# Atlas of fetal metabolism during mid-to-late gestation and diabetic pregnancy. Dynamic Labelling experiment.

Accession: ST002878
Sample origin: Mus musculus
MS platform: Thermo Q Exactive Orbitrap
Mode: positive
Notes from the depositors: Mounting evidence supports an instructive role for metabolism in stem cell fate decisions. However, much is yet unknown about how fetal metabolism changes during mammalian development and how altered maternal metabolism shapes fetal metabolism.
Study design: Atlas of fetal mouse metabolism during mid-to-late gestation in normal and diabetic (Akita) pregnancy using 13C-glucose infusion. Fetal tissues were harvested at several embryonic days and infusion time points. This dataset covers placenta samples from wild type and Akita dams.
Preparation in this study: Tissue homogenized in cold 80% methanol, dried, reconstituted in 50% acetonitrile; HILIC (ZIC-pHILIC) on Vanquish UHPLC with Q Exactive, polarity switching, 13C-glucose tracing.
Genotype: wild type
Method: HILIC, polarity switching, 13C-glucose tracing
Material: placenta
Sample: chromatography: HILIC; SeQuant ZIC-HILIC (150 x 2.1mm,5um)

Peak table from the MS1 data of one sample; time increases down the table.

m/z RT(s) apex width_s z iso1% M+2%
322.9093 696 8.7e3 40 - - -
300.9274 696 7.8e3 50 - - -
100.0396 696 7.3e3 743 - - -
351.9363 696 6.6e3 47 - - -
296.9254 696 5.7e3 50 - - -
202.0682 696 5.6e3 40 - - -
400.8858 696 4.9e3 40 - - -
125.0597 696 4.3e3 37 - - -
114.0663 700 6.5e4 20 - - -
405.0083 700 5.6e4 17 - - -
603.0220 700 3.8e4 17 - - -
598.0664 700 2.1e4 13 - - -
625.0038 700 1.7e4 17 - - -
405.1983 700 1.3e4 76 - - -
374.9024 700 1.3e4 44 - - -
382.8754 700 1.0e4 47 - - -
413.2119 700 9.8e3 13 - - -
168.9458 700 6.5e3 40 - - -
157.0800 700 4.2e3 20 - - -
260.1711 703 3.5e4 17 - - -
459.6161 703 3.3e4 17 2 36 -
470.2695 703 2.7e4 20 - - -
445.1634 706 7.3e3 43 - - -
96.0892 706 6.8e3 228 - - -
238.1794 706 4.5e3 43 - - -
347.1416 710 1.0e5 20 1 13 -
320.2172 710 8.3e4 30 1 20 -
487.2121 710 7.9e4 16 1 19 -
499.0787 710 5.2e4 13 - - -
204.1339 710 2.7e4 16 - - -
247.1779 710 2.0e4 16 - - -
123.5943 710 1.7e4 20 - - -
521.0604 710 1.6e4 13 - - -
369.1234 710 1.6e4 20 - - -
280.0960 710 1.3e4 493 - - -
326.2373 710 1.3e4 27 - - -
216.6317 710 1.1e4 13 - - -
363.1154 710 1.0e4 13 - - -
215.1023 710 8.5e3 126 - - -
670.1005 710 8.1e3 20 - - -
